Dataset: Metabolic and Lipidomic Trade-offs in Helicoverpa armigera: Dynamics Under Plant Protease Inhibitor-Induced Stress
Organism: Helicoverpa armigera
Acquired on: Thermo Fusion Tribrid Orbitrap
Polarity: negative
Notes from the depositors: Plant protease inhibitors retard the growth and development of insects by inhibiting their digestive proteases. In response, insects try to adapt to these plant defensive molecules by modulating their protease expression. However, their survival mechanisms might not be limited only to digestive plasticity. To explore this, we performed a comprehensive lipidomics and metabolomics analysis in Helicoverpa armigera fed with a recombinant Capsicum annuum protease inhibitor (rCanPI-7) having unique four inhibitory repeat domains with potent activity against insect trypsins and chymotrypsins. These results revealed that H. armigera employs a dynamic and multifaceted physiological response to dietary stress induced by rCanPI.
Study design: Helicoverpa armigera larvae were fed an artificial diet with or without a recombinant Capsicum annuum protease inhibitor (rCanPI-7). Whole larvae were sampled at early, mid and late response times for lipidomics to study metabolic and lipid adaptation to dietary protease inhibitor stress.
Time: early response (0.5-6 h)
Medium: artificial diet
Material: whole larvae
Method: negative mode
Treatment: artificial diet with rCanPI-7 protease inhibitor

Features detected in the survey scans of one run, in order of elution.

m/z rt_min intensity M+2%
300.922 0.60 7.9e4 -
323.089 0.60 6.7e4 -
242.080 0.60 6.4e4 -
299.064 0.60 5.2e4 -
276.958 0.60 5.1e4 -
501.195 0.60 3.6e4 -
512.270 0.60 3.4e4 -
477.126 0.60 3.4e4 -
459.136 0.60 3.2e4 -
323.029 0.60 3.0e4 -
397.210 0.60 3.0e4 -
487.179 0.60 2.9e4 -
288.084 0.60 2.8e4 -
551.284 0.60 2.7e4 -
315.109 0.60 2.6e4 -
296.100 0.60 2.4e4 -
341.147 0.60 2.1e4 -
253.093 0.60 1.7e4 -
310.078 0.60 1.7e4 -
356.121 0.60 1.4e4 -
275.104 0.60 1.3e4 -
326.125 0.60 1.3e4 -
288.120 0.60 1.2e4 -
396.128 0.60 1.2e4 -
471.077 0.63 9.5e4 -
447.115 0.63 9.5e4 -
254.000 0.63 9.2e4 -
308.075 0.63 8.7e4 -
261.023 0.63 8.1e4 -
469.094 0.63 6.6e4 -
364.091 0.63 6.3e4 -
274.034 0.63 6.2e4 -
325.126 0.63 6.1e4 -
348.105 0.63 5.8e4 -
277.120 0.63 4.6e4 -
347.060 0.63 4.3e4 -
431.120 0.63 3.9e4 -
332.037 0.63 3.7e4 -
264.935 0.63 3.6e4 -
299.099 0.63 2.8e4 -
324.094 0.63 2.7e4 -
308.148 0.63 2.7e4 -
494.168 0.63 2.5e4 -
475.146 0.63 2.5e4 -
359.076 0.63 2.5e4 -
313.098 0.63 2.3e4 -
387.168 0.63 2.2e4 -
443.157 0.63 2.2e4 -
313.114 0.63 2.0e4 -
270.146 0.63 1.9e4 -
576.200 0.63 1.8e4 -
284.125 0.63 1.8e4 -
284.162 0.63 1.8e4 -
345.083 0.63 1.6e4 -
234.062 0.63 1.6e4 -
258.146 0.63 1.5e4 -
527.080 0.63 1.5e4 -
233.078 0.63 1.4e4 -
293.115 0.63 1.4e4 -
431.194 0.63 1.4e4 -
311.050 0.63 1.2e4 -
451.163 0.63 1.2e4 -
483.237 0.63 1.2e4 -
396.947 0.66 8.9e4 -
312.985 0.66 8.0e4 -
347.990 0.66 6.7e4 -
435.168 0.66 6.3e4 -
385.141 0.66 6.1e4 -
312.095 0.66 5.5e4 -
413.049 0.66 5.2e4 -
431.951 0.66 5.0e4 -
280.909 0.66 4.9e4 -
401.184 0.66 4.9e4 -
261.125 0.66 4.7e4 -
464.806 0.66 4.6e4 -
310.115 0.66 4.6e4 -
428.156 0.66 4.4e4 -
480.908 0.66 4.4e4 -
430.172 0.66 4.1e4 -
478.140 0.66 4.0e4 -
445.147 0.66 4.0e4 -
261.029 0.66 3.5e4 -
271.070 0.66 3.4e4 -
269.088 0.66 3.4e4 -
297.119 0.66 3.3e4 -
380.972 0.66 3.1e4 -
462.145 0.66 3.0e4 -
332.016 0.66 2.9e4 -
292.023 0.66 2.9e4 -
448.832 0.66 2.9e4 -
312.109 0.66 2.6e4 -
259.130 0.66 2.5e4 -
422.113 0.66 2.4e4 -
382.842 0.66 2.3e4 -
435.224 0.66 2.3e4 -
464.934 0.66 2.2e4 -
455.277 0.66 2.2e4 -
502.194 0.66 2.1e4 -
319.055 0.66 2.0e4 -
315.072 0.66 1.9e4 -
